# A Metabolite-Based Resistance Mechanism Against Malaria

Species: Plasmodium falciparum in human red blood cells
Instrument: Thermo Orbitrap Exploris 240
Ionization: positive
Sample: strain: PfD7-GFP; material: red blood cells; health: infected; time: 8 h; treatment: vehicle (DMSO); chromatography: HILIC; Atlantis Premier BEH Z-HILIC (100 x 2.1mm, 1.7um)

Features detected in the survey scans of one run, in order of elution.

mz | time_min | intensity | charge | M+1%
113.1071 | 6.11 | 2.2e5 | - | -
118.0927 | 6.11 | 1.4e5 | - | -
508.0019 | 6.11 | 1.3e5 | - | -
118.0940 | 6.11 | 9.0e4 | - | -
302.1492 | 6.11 | 7.4e4 | - | -
118.0888 | 6.12 | 4.3e5 | - | -
215.1386 | 6.12 | 2.2e5 | - | -
118.0789 | 6.12 | 1.2e5 | - | -
241.1455 | 6.12 | 6.6e4 | - | -
177.1342 | 6.15 | 4.3e5 | 1 | 8
241.1609 | 6.17 | 7.2e4 | - | -
194.1171 | 6.19 | 4.0e5 | - | -
114.0660 | 6.19 | 2.6e5 | - | -
383.1376 | 6.20 | 3.7e5 | 1 | 15
72.0806 | 6.22 | 1.6e5 | - | -
494.8107 | 6.22 | 5.8e4 | - | -
614.2706 | 6.23 | 1.7e5 | 1 | 26
60.0555 | 6.23 | 1.4e5 | - | -
162.0758 | 6.23 | 1.2e5 | - | -
146.1649 | 6.25 | 4.9e5 | 1 | 8
104.0526 | 6.25 | 1.4e5 | - | -
158.0676 | 6.25 | 1.2e5 | - | -
190.1433 | 6.25 | 7.4e4 | - | -
109.0631 | 6.25 | 7.3e4 | - | -
167.0124 | 6.25 | 6.5e4 | - | -
194.1171 | 6.26 | 4.3e5 | - | -
195.1224 | 6.26 | 4.0e5 | - | -
133.0315 | 6.26 | 2.9e5 | - | -
138.0483 | 6.26 | 1.4e5 | - | -
278.1164 | 6.26 | 9.9e4 | - | -
297.1551 | 6.26 | 7.1e4 | - | -
203.2226 | 6.28 | 2.5e5 | 1 | 12
707.4895 | 6.28 | 6.3e4 | 1 | 46
155.0685 | 6.29 | 1.0e5 | - | -
388.3163 | 6.29 | 7.1e4 | 1 | 24
72.0806 | 6.31 | 2.0e5 | - | -
150.1121 | 6.31 | 7.6e4 | - | -
145.1081 | 6.31 | 7.0e4 | - | -
171.1488 | 6.32 | 2.4e5 | - | -
241.1609 | 6.32 | 1.4e5 | - | -
241.1458 | 6.32 | 9.6e4 | - | -
174.1122 | 6.32 | 9.3e4 | - | -
146.1128 | 6.34 | 1.1e5 | - | -
145.1333 | 6.35 | 7.0e4 | - | -
433.2648 | 6.38 | 6.9e4 | - | -
130.1587 | 6.40 | 3.1e5 | - | -
87.0438 | 6.40 | 6.8e4 | - | -
146.1137 | 6.42 | 2.5e5 | - | -
148.1215 | 6.42 | 1.4e5 | - | -
75.0996 | 6.42 | 1.4e5 | - | -
147.1144 | 6.42 | 1.2e5 | 1 | 12
74.0952 | 6.42 | 9.0e4 | - | -
146.1209 | 6.43 | 2.4e5 | - | -
90.0911 | 6.43 | 1.3e5 | - | -
97.0758 | 6.43 | 1.0e5 | - | -
146.1232 | 6.43 | 6.9e4 | - | -
251.0692 | 6.45 | 4.1e5 | 1 | 9
146.1217 | 6.45 | 2.1e5 | - | -
223.0305 | 6.45 | 1.3e5 | - | -
113.1071 | 6.46 | 3.3e5 | 1 | 7
83.0601 | 6.46 | 2.0e5 | - | -
170.0920 | 6.46 | 8.5e4 | - | -
146.1196 | 6.51 | 3.8e5 | - | -
494.8105 | 6.51 | 7.1e4 | - | -
130.1588 | 6.54 | 3.1e5 | - | -
186.1121 | 6.55 | 3.2e5 | 1 | 8
115.0863 | 6.59 | 7.4e4 | - | -
194.1171 | 6.60 | 5.0e5 | - | -
240.1801 | 6.60 | 1.2e5 | - | -
393.3383 | 6.62 | 6.2e4 | - | -
83.0601 | 6.65 | 2.0e5 | - | -
139.1227 | 6.66 | 2.6e5 | - | -
233.1491 | 6.66 | 6.0e4 | - | -
86.0962 | 6.68 | 1.6e5 | - | -
158.1173 | 6.68 | 6.1e4 | - | -
184.9852 | 6.69 | 2.7e5 | - | -
171.1488 | 6.69 | 2.4e5 | - | -
374.3006 | 6.69 | 1.3e5 | - | -
242.1513 | 6.69 | 1.1e5 | - | -
375.3210 | 6.69 | 1.1e5 | 1 | 24
202.1433 | 6.69 | 7.0e4 | - | -
60.0442 | 6.71 | 1.1e5 | - | -
88.0754 | 6.72 | 2.7e5 | 1 | 8
212.1059 | 6.72 | 1.2e5 | - | -
341.0115 | 6.72 | 6.0e4 | - | -
708.5100 | 6.72 | 6.0e4 | 1 | 53
278.1163 | 6.74 | 2.4e5 | 1 | 16
84.0805 | 6.76 | 2.4e5 | - | -
168.0685 | 6.76 | 2.4e5 | - | -
346.1965 | 6.76 | 1.0e5 | - | -
118.0829 | 6.77 | 7.6e4 | - | -
130.0819 | 6.77 | 6.6e4 | - | -
89.1071 | 6.77 | 6.5e4 | - | -
189.9873 | 6.79 | 1.0e5 | - | -
130.0829 | 6.79 | 9.2e4 | - | -
174.0134 | 6.79 | 7.4e4 | - | -
148.0965 | 6.80 | 1.3e5 | - | -
310.0616 | 6.80 | 6.3e4 | - | -
202.0528 | 6.83 | 2.3e5 | 1 | 9
185.9830 | 6.83 | 1.9e5 | - | -
190.9790 | 6.83 | 6.4e4 | - | -
459.3420 | 6.83 | 5.9e4 | - | -
146.1651 | 6.85 | 4.4e5 | - | -
276.1548 | 6.85 | 1.4e5 | - | -
733.2541 | 6.85 | 1.0e5 | 1 | 48
132.0902 | 6.85 | 8.4e4 | - | -
447.3419 | 6.85 | 6.8e4 | 1 | 34
160.0919 | 6.85 | 5.7e4 | - | -
122.0994 | 6.86 | 1.3e5 | - | -
131.0830 | 6.86 | 8.0e4 | - | -
101.0594 | 6.88 | 1.9e5 | - | -
152.0678 | 6.88 | 1.5e5 | - | -
230.1131 | 6.88 | 1.3e5 | - | -
745.2539 | 6.88 | 1.2e5 | 1 | 54
403.1969 | 6.88 | 8.1e4 | - | -
619.1625 | 6.88 | 8.0e4 | 1 | 37
303.0844 | 6.88 | 6.7e4 | - | -
328.1384 | 6.88 | 6.4e4 | - | -
203.2226 | 6.89 | 4.8e5 | - | -
174.0497 | 6.89 | 4.2e5 | 1 | 8
174.1121 | 6.89 | 3.7e5 | - | -
410.2253 | 6.89 | 3.4e5 | 1 | 16
218.1495 | 6.89 | 3.2e5 | 1 | 11
588.2109 | 6.89 | 1.2e5 | - | -
339.1050 | 6.89 | 1.1e5 | - | -
220.0110 | 6.89 | 7.0e4 | - | -
337.0662 | 6.89 | 6.4e4 | - | -
325.0662 | 6.89 | 6.2e4 | - | -
206.0243 | 6.89 | 6.2e4 | - | -
168.0417 | 6.89 | 5.9e4 | - | -
162.1121 | 6.91 | 2.6e5 | - | -
190.0237 | 6.91 | 1.8e5 | - | -
100.0754 | 6.91 | 1.1e5 | - | -
281.1464 | 6.91 | 5.9e4 | - | -
88.0754 | 6.92 | 3.7e5 | - | -
160.0990 | 6.92 | 2.6e5 | 1 | 8
160.1015 | 6.92 | 1.1e5 | 1 | 19
176.1278 | 6.94 | 4.6e5 | - | -
219.1447 | 6.94 | 9.7e4 | - | -
341.1675 | 6.94 | 7.6e4 | - | -
114.0660 | 6.96 | 2.5e5 | - | -
70.0649 | 6.96 | 2.2e5 | - | -
106.0860 | 6.96 | 8.6e4 | - | -
88.0755 | 6.97 | 4.2e5 | 1 | 5
204.1337 | 6.97 | 2.8e5 | 1 | 10
221.0916 | 6.97 | 1.6e5 | 1 | 23
241.1461 | 6.97 | 8.4e4 | - | -
203.0812 | 6.97 | 6.6e4 | - | -
194.1383 | 6.99 | 5.3e5 | 1 | 9
162.1121 | 6.99 | 4.5e5 | - | -
244.1109 | 6.99 | 3.5e5 | 1 | 14
184.9851 | 6.99 | 2.8e5 | - | -
115.1227 | 6.99 | 2.4e5 | - | -
185.1281 | 7.00 | 1.2e5 | - | -
241.1475 | 7.00 | 1.1e5 | - | -
241.0944 | 7.00 | 9.8e4 | - | -
362.2280 | 7.00 | 7.1e4 | - | -
225.1205 | 7.02 | 1.6e5 | - | -
186.9806 | 7.02 | 1.2e5 | - | -
106.0860 | 7.02 | 9.2e4 | - | -
186.1121 | 7.02 | 6.5e4 | - | -
175.1437 | 7.03 | 3.5e5 | - | -
204.1360 | 7.03 | 1.2e5 | - | -
117.0673 | 7.03 | 1.1e5 | - | -
83.0601 | 7.05 | 2.0e5 | - | -
146.1649 | 7.06 | 5.5e5 | - | -
115.1228 | 7.08 | 2.1e5 | - | -
116.0862 | 7.08 | 5.7e4 | - | -
175.1154 | 7.09 | 3.9e5 | - | -
184.9852 | 7.09 | 2.8e5 | - | -
200.1278 | 7.09 | 2.3e5 | - | -
237.0866 | 7.09 | 1.4e5 | 1 | 13
146.0809 | 7.09 | 9.6e4 | - | -
585.3174 | 7.09 | 8.4e4 | 1 | 42
121.0896 | 7.09 | 7.6e4 | - | -
116.0873 | 7.09 | 6.7e4 | - | -
255.0971 | 7.11 | 4.7e5 | - | -
160.0342 | 7.11 | 2.5e5 | - | -
170.9695 | 7.11 | 2.4e5 | - | -
64.0156 | 7.11 | 2.3e5 | - | -
158.0921 | 7.11 | 2.3e5 | - | -
117.0673 | 7.11 | 2.2e5 | - | -
731.2385 | 7.11 | 1.5e5 | 1 | 45
186.9434 | 7.11 | 1.5e5 | - | -
283.1317 | 7.11 | 1.2e5 | - | -
176.0081 | 7.11 | 1.2e5 | - | -
294.1542 | 7.11 | 1.2e5 | - | -
278.1164 | 7.11 | 9.9e4 | - | -
287.0530 | 7.11 | 7.3e4 | - | -
138.0523 | 7.11 | 6.5e4 | - | -
213.1230 | 7.11 | 6.3e4 | - | -
208.0634 | 7.11 | 6.3e4 | - | -
123.0914 | 7.11 | 6.1e4 | - | -
384.1435 | 7.11 | 6.1e4 | - | -
309.0349 | 7.11 | 5.8e4 | - | -
165.0509 | 7.11 | 5.8e4 | - | -
162.1121 | 7.13 | 4.0e5 | - | -
120.0837 | 7.13 | 3.9e5 | - | -
75.0996 | 7.13 | 2.7e5 | - | -
80.9476 | 7.13 | 5.9e4 | - | -
260.9926 | 7.14 | 1.3e5 | - | -
330.0504 | 7.14 | 8.9e4 | - | -
352.0321 | 7.14 | 6.2e4 | - | -
399.1078 | 7.14 | 6.0e4 | - | -
514.1709 | 7.14 | 6.0e4 | - | -
494.8107 | 7.16 | 2.4e5 | - | -
601.3180 | 7.16 | 1.6e5 | 1 | 30
189.1230 | 7.19 | 1.9e5 | 1 | 20
284.2062 | 7.20 | 1.1e5 | - | -
374.3006 | 7.20 | 1.0e5 | - | -
241.1464 | 7.20 | 7.5e4 | - | -
388.3163 | 7.20 | 6.8e4 | 1 | 24
130.1587 | 7.22 | 3.1e5 | - | -
115.1228 | 7.23 | 3.2e5 | - | -
184.9852 | 7.23 | 2.5e5 | - | -
139.1227 | 7.25 | 3.3e5 | - | -
194.1172 | 7.26 | 5.0e5 | - | -
241.1607 | 7.26 | 1.0e5 | - | -
162.1074 | 7.28 | 9.0e4 | - | -
190.1434 | 7.28 | 6.5e4 | - | -
84.9110 | 7.30 | 3.3e5 | - | -
210.1961 | 7.30 | 7.0e4 | - | -
115.1227 | 7.31 | 3.6e5 | 1 | 8
240.1801 | 7.31 | 1.3e5 | - | -
393.3383 | 7.31 | 6.8e4 | - | -
255.0971 | 7.33 | 5.3e5 | 1 | 12
184.0941 | 7.33 | 1.3e5 | - | -
241.1624 | 7.33 | 7.9e4 | - | -
143.1540 | 7.34 | 1.1e5 | 1 | 12
217.1042 | 7.34 | 9.9e4 | - | -
117.1383 | 7.34 | 9.7e4 | - | -
69.0446 | 7.34 | 6.2e4 | - | -
100.1118 | 7.36 | 1.5e5 | - | -
162.1077 | 7.36 | 1.1e5 | - | -
261.1303 | 7.36 | 6.0e4 | - | -
184.9852 | 7.37 | 2.6e5 | - | -
219.0971 | 7.37 | 2.4e5 | - | -
83.0601 | 7.37 | 1.8e5 | - | -
375.3210 | 7.37 | 1.1e5 | 1 | 24
157.1333 | 7.37 | 6.7e4 | - | -
145.1697 | 7.37 | 6.2e4 | - | -
130.1587 | 7.39 | 3.3e5 | 1 | 10
215.1386 | 7.39 | 3.1e5 | 1 | 13
64.0156 | 7.39 | 2.0e5 | - | -
184.1804 | 7.39 | 1.8e5 | - | -
156.1492 | 7.39 | 6.1e4 | - | -
182.1648 | 7.40 | 1.3e5 | - | -
114.0911 | 7.40 | 1.2e5 | - | -
113.1071 | 7.42 | 4.0e5 | 1 | 9
116.1067 | 7.42 | 6.5e4 | - | -
130.1588 | 7.43 | 3.0e5 | - | -
305.1476 | 7.43 | 2.8e5 | - | -
102.1275 | 7.43 | 1.9e5 | 1 | 9
194.1172 | 7.45 | 4.9e5 | - | -
122.9242 | 7.45 | 3.8e5 | - | -
241.1467 | 7.45 | 7.3e4 | - | -
230.1514 | 7.46 | 1.9e5 | - | -
368.2190 | 7.46 | 1.6e5 | 1 | 27
189.0520 | 7.46 | 1.4e5 | - | -
74.0977 | 7.46 | 7.4e4 | - | -
357.2394 | 7.46 | 6.7e4 | 1 | 29
231.0987 | 7.46 | 5.9e4 | - | -
232.8099 | 7.46 | 5.7e4 | - | -
233.0782 | 7.48 | 4.5e5 | 1 | 9
188.1009 | 7.48 | 3.4e5 | 1 | 5
103.0387 | 7.48 | 2.9e5 | - | -
365.1564 | 7.48 | 9.3e4 | - | -
163.1093 | 7.48 | 8.4e4 | - | -
102.0911 | 7.48 | 7.6e4 | - | -
266.1513 | 7.48 | 6.0e4 | - | -
277.1042 | 7.50 | 5.2e5 | 1 | 12
321.1304 | 7.50 | 1.8e5 | 1 | 14
190.1434 | 7.50 | 1.0e5 | - | -
140.9946 | 7.50 | 9.3e4 | - | -
347.1824 | 7.50 | 8.0e4 | - | -
289.1406 | 7.50 | 7.5e4 | - | -
351.0711 | 7.50 | 7.3e4 | - | -
405.2241 | 7.50 | 6.3e4 | - | -
415.2812 | 7.50 | 5.9e4 | - | -
202.1434 | 7.51 | 1.4e5 | 1 | 16
188.1009 | 7.53 | 5.4e5 | 1 | 3
165.0543 | 7.53 | 1.8e5 | 1 | 14
401.2656 | 7.53 | 7.3e4 | - | -
171.0744 | 7.53 | 5.7e4 | - | -
132.1016 | 7.54 | 4.8e5 | - | -
459.3072 | 7.54 | 7.5e4 | 1 | 31
264.0126 | 7.56 | 2.0e5 | - | -
259.9907 | 7.56 | 9.3e4 | - | -
530.2810 | 7.57 | 3.7e5 | 1 | 27
606.1923 | 7.57 | 7.3e4 | 1 | 36
222.9402 | 7.59 | 3.9e5 | 1 | 5
260.8960 | 7.59 | 2.2e5 | - | -
568.2367 | 7.59 | 1.7e5 | 1 | 19
344.8572 | 7.59 | 1.2e5 | - | -
428.8184 | 7.59 | 7.3e4 | - | -
60.3037 | 7.60 | 1.6e5 | - | -
445.2917 | 7.62 | 7.4e4 | - | -
258.9957 | 7.62 | 6.5e4 | - | -
300.0838 | 7.63 | 2.6e5 | - | -
425.9149 | 7.63 | 1.7e5 | - | -
190.9115 | 7.63 | 1.5e5 | - | -
338.0396 | 7.63 | 1.3e5 | - | -
206.8804 | 7.63 | 9.5e4 | - | -
509.8758 | 7.63 | 8.7e4 | - | -
209.8869 | 7.63 | 8.4e4 | - | -
468.2571 | 7.63 | 7.3e4 | - | -
114.8925 | 7.63 | 6.8e4 | - | -
503.3333 | 7.63 | 6.1e4 | - | -
295.8460 | 7.63 | 6.0e4 | - | -
192.1226 | 7.65 | 5.2e5 | 1 | 7
230.0784 | 7.65 | 2.5e5 | - | -
290.8353 | 7.65 | 2.5e5 | - | -
341.9536 | 7.65 | 1.4e5 | - | -
290.8319 | 7.65 | 1.1e5 | - | -
448.7402 | 7.65 | 6.5e4 | - | -
166.9504 | 7.66 | 1.2e5 | - | -
548.7241 | 7.66 | 1.1e5 | - | -
282.8154 | 7.66 | 1.1e5 | - | -
232.8103 | 7.66 | 9.5e4 | - | -
292.8360 | 7.66 | 7.7e4 | - | -
270.8547 | 7.66 | 6.9e4 | - | -
194.8545 | 7.66 | 6.5e4 | - | -
458.7850 | 7.66 | 6.4e4 | - | -
427.9129 | 7.66 | 6.2e4 | - | -
458.7479 | 7.66 | 6.0e4 | - | -
123.9275 | 7.68 | 3.5e5 | - | -
358.8339 | 7.68 | 2.3e5 | - | -
442.7951 | 7.68 | 2.0e5 | - | -
526.7562 | 7.68 | 1.4e5 | - | -
144.1016 | 7.68 | 1.0e5 | - | -
444.7931 | 7.68 | 7.8e4 | - | -
878.5743 | 7.70 | 4.7e5 | 1 | 37
378.8039 | 7.70 | 3.8e5 | - | -
210.8816 | 7.70 | 3.6e5 | - | -
261.1440 | 7.70 | 3.4e5 | - | -
122.9212 | 7.70 | 3.2e5 | - | -
122.9268 | 7.70 | 3.2e5 | - | -
60.3037 | 7.70 | 3.1e5 | - | -
86.0598 | 7.70 | 2.7e5 | - | -
798.6098 | 7.70 | 2.3e5 | 1 | 10
837.5932 | 7.70 | 1.8e5 | 1 | 80
280.8179 | 7.70 | 1.7e5 | - | -
740.3473 | 7.70 | 1.6e5 | 1 | 39
337.0555 | 7.70 | 1.6e5 | - | -
214.0835 | 7.70 | 1.4e5 | - | -
182.0573 | 7.70 | 1.3e5 | - | -
882.5710 | 7.70 | 1.3e5 | - | -
60.5257 | 7.70 | 1.2e5 | - | -
299.0998 | 7.70 | 1.1e5 | - | -
292.8339 | 7.70 | 1.0e5 | - | -
276.8708 | 7.70 | 9.9e4 | - | -
69.6328 | 7.70 | 9.6e4 | - | -
610.7173 | 7.70 | 9.3e4 | - | -
72.7121 | 7.70 | 9.0e4 | - | -
375.0113 | 7.70 | 7.0e4 | - | -
753.6318 | 7.70 | 6.7e4 | - | -
354.8157 | 7.70 | 6.7e4 | - | -
534.6991 | 7.70 | 5.8e4 | - | -
274.8728 | 7.71 | 4.9e5 | - | -
630.6871 | 7.71 | 4.9e5 | 1 | 10
87.0438 | 7.71 | 3.8e5 | - | -
714.6484 | 7.71 | 3.5e5 | 1 | 12
836.5934 | 7.71 | 1.0e5 | - | -
360.8320 | 7.71 | 7.6e4 | - | -
290.8380 | 7.73 | 2.6e5 | - | -
112.8954 | 7.73 | 1.9e5 | - | -
206.8908 | 7.73 | 1.4e5 | - | -
290.8605 | 7.73 | 1.0e5 | - | -
528.7541 | 7.73 | 8.1e4 | - | -
296.8409 | 7.73 | 6.8e4 | - | -
489.3178 | 7.76 | 6.1e4 | - | -
397.8128 | 7.79 | 1.0e5 | - | -
289.1405 | 7.80 | 7.1e4 | - | -
694.6782 | 7.80 | 6.3e4 | - | -
130.0860 | 7.82 | 1.3e5 | - | -
357.2394 | 7.82 | 7.2e4 | 1 | 23
313.8518 | 7.82 | 6.6e4 | - | -
144.1016 | 7.85 | 5.4e5 | - | -
192.1226 | 7.85 | 4.8e5 | - | -
115.1227 | 7.85 | 3.0e5 | - | -
129.1383 | 7.85 | 8.8e4 | - | -
315.1562 | 7.85 | 7.4e4 | - | -
233.0781 | 7.86 | 4.5e5 | 1 | 9
116.0703 | 7.86 | 4.4e5 | - | -
204.2259 | 7.86 | 3.7e5 | - | -
200.0679 | 7.86 | 2.4e5 | 1 | 11
156.0418 | 7.86 | 1.4e5 | - | -
202.1434 | 7.86 | 6.1e4 | - | -
182.0573 | 7.88 | 1.2e5 | - | -
256.0811 | 7.88 | 8.5e4 | - | -
368.2190 | 7.91 | 2.0e5 | - | -
198.0635 | 7.91 | 6.2e4 | - | -
426.8212 | 7.91 | 6.0e4 | - | -
160.1805 | 7.91 | 6.0e4 | - | -
147.1682 | 7.93 | 1.4e5 | - | -
342.8600 | 7.93 | 5.8e4 | - | -
210.0887 | 7.94 | 7.2e4 | - | -
210.1960 | 7.94 | 6.8e4 | - | -
189.0520 | 7.96 | 1.6e5 | - | -
104.1067 | 7.96 | 7.1e4 | - | -
